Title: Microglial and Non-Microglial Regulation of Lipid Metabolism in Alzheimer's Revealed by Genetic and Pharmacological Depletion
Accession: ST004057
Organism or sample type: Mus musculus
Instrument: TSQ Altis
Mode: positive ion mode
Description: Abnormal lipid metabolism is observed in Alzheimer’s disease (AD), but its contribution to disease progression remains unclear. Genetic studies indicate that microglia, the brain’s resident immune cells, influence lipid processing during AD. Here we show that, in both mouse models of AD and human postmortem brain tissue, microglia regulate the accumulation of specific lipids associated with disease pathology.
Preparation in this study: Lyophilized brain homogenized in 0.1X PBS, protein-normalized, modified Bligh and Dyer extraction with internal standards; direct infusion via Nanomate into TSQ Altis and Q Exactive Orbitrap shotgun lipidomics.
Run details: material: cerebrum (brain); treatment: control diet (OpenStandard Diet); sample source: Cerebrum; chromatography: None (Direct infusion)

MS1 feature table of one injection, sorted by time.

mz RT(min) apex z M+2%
586.0 0.32 2.1e5 - -
956.6 0.33 2.6e5 - -
872.8 0.33 2.6e5 - -
973.6 0.33 2.5e5 1 -
645.0 0.33 2.4e5 - -
597.0 0.33 2.4e5 - -
641.8 0.33 2.3e5 - -
982.8 0.33 2.2e5 - -
599.6 0.33 1.9e5 - -
636.5 0.33 1.5e5 - -
566.4 0.33 1.5e5 - -
719.8 0.35 2.4e5 - -
885.1 0.35 2.0e5 - -
584.5 0.35 1.8e5 - -
650.1 0.35 1.7e5 - -
587.9 0.35 1.6e5 - -
855.9 0.37 2.4e5 - -
616.6 0.37 2.0e5 - -
593.9 0.38 2.5e5 - -
944.2 0.38 2.3e5 - -
929.0 0.38 2.3e5 - -
606.9 0.38 1.9e5 - -
598.8 0.38 1.9e5 - -
508.5 0.38 1.5e5 - -
522.5 0.38 1.3e5 - -
532.1 0.40 2.5e5 - -
706.8 0.40 2.4e5 - -
579.7 0.40 2.2e5 - -
671.2 0.40 2.0e5 - -
678.8 0.42 1.9e5 - -
549.9 0.42 1.7e5 - -
558.0 0.42 1.7e5 - -
612.0 0.43 2.5e5 - -
658.8 0.43 2.4e5 - -
660.7 0.43 2.3e5 - -
663.0 0.43 1.9e5 - -
504.1 0.43 1.4e5 - -
719.4 0.45 2.5e5 - -
997.4 0.45 2.4e5 - -
672.4 0.45 2.1e5 - -
586.7 0.45 1.5e5 - -
997.9 0.47 2.6e5 - -
661.7 0.47 2.5e5 - -
918.3 0.47 2.4e5 - -
550.3 0.47 2.2e5 - -
627.1 0.47 2.2e5 - -
655.7 0.47 2.2e5 - -
634.4 0.47 2.0e5 - -
627.8 0.47 2.0e5 - -
576.1 0.47 1.7e5 - -
542.0 0.47 1.5e5 - -
882.2 0.48 2.5e5 - -
995.6 0.48 2.5e5 - -
728.2 0.48 2.5e5 - -
531.1 0.48 2.1e5 - -
523.0 0.48 1.8e5 - -
984.2 0.48 1.8e5 - -
519.0 0.48 1.6e5 - -
883.3 0.50 2.5e5 - -
957.4 0.50 2.5e5 - -
668.2 0.50 2.2e5 - -
668.6 0.50 2.0e5 - -
656.9 0.50 1.9e5 - -
595.6 0.50 1.7e5 - -
956.4 0.52 2.5e5 - -
648.9 0.52 2.4e5 - -
555.8 0.52 1.5e5 - -
889.7 0.53 2.6e5 - -
677.4 0.53 2.6e5 - -
676.0 0.53 2.4e5 - -
993.9 0.53 2.3e5 - -
719.8 0.53 2.2e5 - -
989.1 0.55 2.5e5 - -
970.3 0.55 2.4e5 - -
992.3 0.55 2.4e5 - -
985.5 0.55 2.4e5 - -
909.4 0.55 2.2e5 - -
534.9 0.55 2.1e5 - -
988.2 0.55 2.0e5 - -
594.3 0.55 2.0e5 - -
566.1 0.55 2.0e5 - -
552.9 0.55 1.9e5 - -
543.2 0.55 1.8e5 - -
569.5 0.55 1.8e5 - -
664.5 0.55 1.7e5 - -
538.4 0.55 1.6e5 - -
558.8 0.55 1.5e5 - -
568.6 0.55 1.3e5 - -
720.8 0.57 2.6e5 - -
993.7 0.57 2.5e5 - -
975.0 0.57 2.4e5 - -
957.8 0.57 2.4e5 - -
705.8 0.57 2.3e5 - -
522.1 0.57 2.3e5 - -
950.8 0.57 2.2e5 - -
977.5 0.57 2.1e5 - -
628.4 0.57 2.0e5 - -
638.9 0.57 2.0e5 - -
670.9 0.57 2.0e5 - -
572.1 0.57 1.7e5 - -
982.6 0.58 2.5e5 - -
986.3 0.58 2.4e5 - -
961.0 0.58 2.1e5 - -
660.1 0.58 2.1e5 - -
666.5 0.58 1.7e5 - -
586.6 0.58 1.3e5 - -
906.1 0.60 2.6e5 1 -
883.0 0.60 2.1e5 - -
573.1 0.60 2.1e5 - -
672.0 0.60 1.8e5 - -
592.6 0.60 1.7e5 - -
581.4 0.60 1.7e5 - -
698.8 0.62 2.4e5 - -
946.9 0.62 2.4e5 - -
574.7 0.62 2.3e5 - -
657.2 0.62 2.2e5 - -
514.2 0.62 1.3e5 - -
984.7 0.63 2.5e5 - -
716.1 0.63 2.5e5 - -
975.3 0.63 2.4e5 - -
688.0 0.63 2.4e5 - -
598.9 0.63 2.1e5 - -
597.1 0.63 2.1e5 - -
626.6 0.63 1.9e5 - -
614.0 0.63 1.8e5 - -
558.1 0.63 1.3e5 - -
663.9 0.65 2.1e5 - -
550.8 0.65 1.7e5 - -
546.7 0.65 1.7e5 - -
642.5 0.65 1.6e5 - -
607.8 0.65 1.6e5 - -
652.3 0.65 1.5e5 - -
566.8 0.65 1.5e5 - -
512.1 0.65 1.2e5 - -
895.2 0.67 2.4e5 - -
716.9 0.67 2.3e5 - -
977.1 0.67 2.2e5 - -
625.0 0.67 2.2e5 - -
639.4 0.67 2.0e5 - -
551.5 0.67 1.7e5 - -
570.4 0.67 1.6e5 - -
534.0 0.67 1.4e5 - -
998.4 0.68 2.6e5 - -
959.5 0.68 2.6e5 1 -
613.0 0.68 2.6e5 - -
663.0 0.68 2.3e5 - -
927.5 0.68 2.3e5 - -
559.9 0.68 2.2e5 - -
706.0 0.68 2.1e5 - -
671.5 0.68 2.0e5 - -
685.6 0.68 1.9e5 - -
545.9 0.68 1.9e5 - -
542.9 0.68 1.6e5 - -
891.7 0.70 2.5e5 - -
971.6 0.70 2.5e5 - -
634.6 0.70 2.4e5 - -
962.3 0.70 2.3e5 1 -
990.2 0.70 2.2e5 - -
618.8 0.70 1.9e5 - -
585.8 0.70 1.7e5 - -
620.6 0.70 1.4e5 - -
955.3 0.72 2.4e5 - -
628.8 0.72 2.0e5 - -
640.9 0.72 1.8e5 - -
641.9 0.72 1.8e5 - -
566.0 0.72 1.5e5 - -
647.6 0.73 2.6e5 - -
645.4 0.73 2.5e5 - -
643.5 0.73 2.2e5 - -
583.4 0.73 2.0e5 - -
578.4 0.73 1.4e5 - -
516.7 0.73 1.3e5 - -
976.4 0.75 2.6e5 - -
918.7 0.75 2.6e5 - -
713.6 0.75 2.3e5 - -
638.8 0.75 2.1e5 - -
686.5 0.75 2.1e5 - -
656.4 0.75 2.0e5 - -
562.1 0.75 1.9e5 - -
555.9 0.75 1.8e5 - -
606.5 0.75 1.8e5 - -
584.4 0.75 1.8e5 - -
893.3 0.77 2.6e5 - -
654.7 0.77 2.4e5 - -
974.0 0.77 2.3e5 - -
553.3 0.77 2.0e5 - -
582.4 0.77 1.8e5 - -
545.0 0.77 1.8e5 - -
686.0 0.77 1.7e5 - -
577.9 0.77 1.6e5 - -
953.8 0.78 2.4e5 - -
988.7 0.78 2.4e5 - -
551.2 0.78 2.0e5 - -
542.1 0.78 1.7e5 - -
859.2 0.80 2.6e5 - -
937.7 0.80 2.5e5 - -
934.7 0.80 2.4e5 - -
571.4 0.80 2.4e5 - -
595.9 0.80 2.2e5 - -
575.1 0.80 2.2e5 - -
951.1 0.80 2.1e5 - -
581.1 0.80 2.0e5 - -
657.8 0.80 1.9e5 - -
536.3 0.80 1.9e5 - -
962.0 0.80 1.8e5 - -
713.9 0.80 1.8e5 - -
609.4 0.80 1.7e5 - -
561.7 0.80 1.7e5 - -
563.6 0.80 1.2e5 - -
727.1 0.82 2.5e5 - -
917.2 0.82 2.5e5 - -
992.7 0.82 2.5e5 - -
543.2 0.82 2.5e5 - -
975.0 0.82 2.0e5 - -
933.0 0.82 2.0e5 - -
672.0 0.82 1.8e5 - -
546.5 0.82 1.5e5 - -
534.2 0.82 1.5e5 - -
998.0 0.83 2.5e5 1 -
966.7 0.83 2.5e5 - -
592.0 0.83 2.4e5 - -
906.4 0.83 2.4e5 - -
622.9 0.83 2.3e5 - -
676.2 0.83 2.2e5 - -
688.1 0.83 2.2e5 - -
613.4 0.83 2.2e5 - -
728.8 0.83 2.0e5 - -
557.3 0.83 1.6e5 - -
984.1 0.85 2.6e5 1 -
720.1 0.85 2.5e5 - -
572.9 0.85 2.4e5 - -
979.2 0.85 2.4e5 - -
950.5 0.85 2.4e5 - -
947.9 0.85 2.4e5 - -
662.5 0.85 2.1e5 - -
559.4 0.85 2.0e5 - -
636.0 0.85 2.0e5 - -
665.0 0.85 1.9e5 - -
605.4 0.85 1.9e5 - -
595.0 0.85 1.9e5 - -
586.1 0.85 1.7e5 - -
583.8 0.85 1.5e5 - -
610.0 0.85 1.5e5 - -
958.6 0.87 2.4e5 - -
997.1 0.87 2.3e5 - -
719.8 0.87 2.2e5 - -
661.6 0.87 2.1e5 - -
587.0 0.87 2.0e5 - -
667.8 0.87 2.0e5 - -
635.3 0.87 1.9e5 - -
649.9 0.87 1.8e5 - -
576.2 0.87 1.8e5 - -
658.3 0.87 1.8e5 - -
626.4 0.87 1.8e5 - -
933.7 0.87 1.8e5 - -
618.2 0.87 1.7e5 - -
588.1 0.87 1.6e5 - -
518.1 0.87 1.3e5 - -
716.4 0.89 2.6e5 - -
890.8 0.89 2.5e5 - -
929.1 0.89 2.2e5 - -
664.6 0.89 2.0e5 - -
604.7 0.89 2.0e5 - -
612.5 0.89 1.9e5 - -
672.5 0.89 1.9e5 - -
570.8 0.89 1.6e5 - -
665.9 0.89 1.6e5 - -
528.9 0.89 1.6e5 - -
564.6 0.89 1.6e5 - -
991.7 0.90 2.5e5 - -
945.3 0.90 2.5e5 1 -
936.3 0.90 2.4e5 - -
993.4 0.90 2.4e5 - -
678.6 0.90 2.2e5 - -
591.6 0.90 2.0e5 - -
906.8 0.90 2.0e5 - -
685.3 0.90 1.9e5 - -
552.8 0.90 1.8e5 - -
639.8 0.90 1.7e5 - -
614.7 0.90 1.6e5 - -
515.1 0.90 1.5e5 - -
523.0 0.90 1.4e5 - -
605.9 0.90 1.4e5 - -
967.7 0.92 2.6e5 - -
996.6 0.92 2.6e5 1 -
868.8 0.92 2.6e5 - -
879.9 0.92 2.5e5 - -
986.8 0.92 2.5e5 - -
637.0 0.92 2.4e5 - -
964.9 0.92 2.3e5 - -
574.2 0.92 2.2e5 - -
983.3 0.92 2.2e5 - -
851.3 0.92 1.9e5 - -
698.9 0.92 1.6e5 - -
535.8 0.92 1.6e5 - -
560.2 0.92 1.5e5 - -
956.6 0.94 2.6e5 - -
866.0 0.94 2.4e5 - -
955.7 0.94 2.3e5 - -
862.2 0.94 2.2e5 - -
978.2 0.94 2.0e5 - -
617.7 0.94 1.9e5 - -
684.5 0.94 1.9e5 - -
594.6 0.94 1.8e5 - -
613.0 0.94 1.8e5 - -
531.9 0.94 1.6e5 - -
608.0 0.94 1.4e5 - -
510.5 0.94 1.2e5 - -
959.9 0.95 2.6e5 - -
623.9 0.95 2.6e5 - -
872.3 0.95 2.6e5 1 -
690.2 0.95 2.5e5 - -
971.2 0.95 2.5e5 - -
947.5 0.95 2.5e5 - -
579.4 0.95 2.4e5 - -
621.3 0.95 2.3e5 - -
950.9 0.95 2.3e5 - -
911.2 0.95 2.3e5 1 -
962.3 0.95 2.2e5 - -
557.9 0.95 1.4e5 - -
991.3 0.97 2.6e5 - -
974.5 0.97 2.6e5 - -
623.2 0.97 2.5e5 - -
687.7 0.97 2.5e5 - -
688.7 0.97 2.5e5 - -
980.8 0.97 2.4e5 - -
652.6 0.97 2.4e5 - -
726.7 0.97 2.2e5 - -
729.2 0.97 2.2e5 - -
982.5 0.97 2.2e5 - -
677.9 0.97 2.1e5 - -
649.4 0.97 2.1e5 - -
663.5 0.97 2.0e5 - -
627.5 0.97 2.0e5 - -
661.3 0.97 2.0e5 - -
615.9 0.97 2.0e5 - -
637.8 0.97 1.9e5 - -
656.9 0.97 1.8e5 - -
601.9 0.97 1.8e5 - -
557.0 0.97 1.7e5 - -
642.6 0.97 1.7e5 - -
671.1 0.97 1.6e5 - -
660.3 0.97 1.6e5 - -
744.3 0.97 1.4e5 - -
718.2 0.99 2.6e5 - -
593.5 0.99 2.3e5 - -
952.8 0.99 2.3e5 - -
715.4 0.99 2.3e5 - -
633.9 0.99 2.1e5 - -
950.2 0.99 2.1e5 - -
624.5 0.99 2.0e5 - -
603.7 0.99 2.0e5 - -
960.4 0.99 1.9e5 - -
978.7 0.99 1.9e5 - -
644.0 0.99 1.8e5 - -
675.8 0.99 1.7e5 - -
608.8 0.99 1.7e5 - -
611.1 0.99 1.7e5 - -
650.2 0.99 1.6e5 - -
621.8 0.99 1.5e5 - -
666.5 0.99 1.5e5 - -
644.8 1.00 2.0e5 - -
746.9 5.05 4.0e4 - -
806.1 5.05 1.9e4 - -
950.5 5.49 2.3e5 - -
985.2 5.56 2.4e5 1 -
931.0 5.57 2.6e5 - -
961.1 5.57 2.2e5 - -
988.0 5.57 1.8e5 - -
889.0 5.58 2.5e5 - -
989.2 5.58 2.4e5 - -
992.3 5.60 2.4e5 - -
998.1 5.61 2.6e5 - -
982.6 5.61 2.5e5 - -
858.2 5.62 2.2e5 - -
996.9 5.64 2.5e5 - -
979.0 5.64 2.1e5 - -
877.0 5.66 2.4e5 - -
945.0 5.68 2.1e5 - -
910.6 5.69 2.6e5 - -
998.4 5.69 2.2e5 - -
861.2 5.70 2.5e5 - -
988.2 5.77 2.3e5 - -
979.2 5.81 2.6e5 - -
996.6 5.81 2.5e5 - -
938.9 5.81 2.5e5 - -
888.2 5.81 1.8e5 - -
964.1 5.85 2.6e5 - -
960.0 5.86 2.5e5 - -
919.3 5.88 2.5e5 - -
905.0 5.88 2.4e5 - -
957.2 5.89 2.6e5 - -
968.1 5.89 2.5e5 - -
974.6 5.91 2.6e5 - -
929.2 5.92 2.5e5 - -
967.3 5.93 2.6e5 - -
990.0 5.93 2.5e5 - -
942.1 5.95 2.5e5 - -
923.3 5.95 2.3e5 - -
948.9 5.99 2.4e5 - -
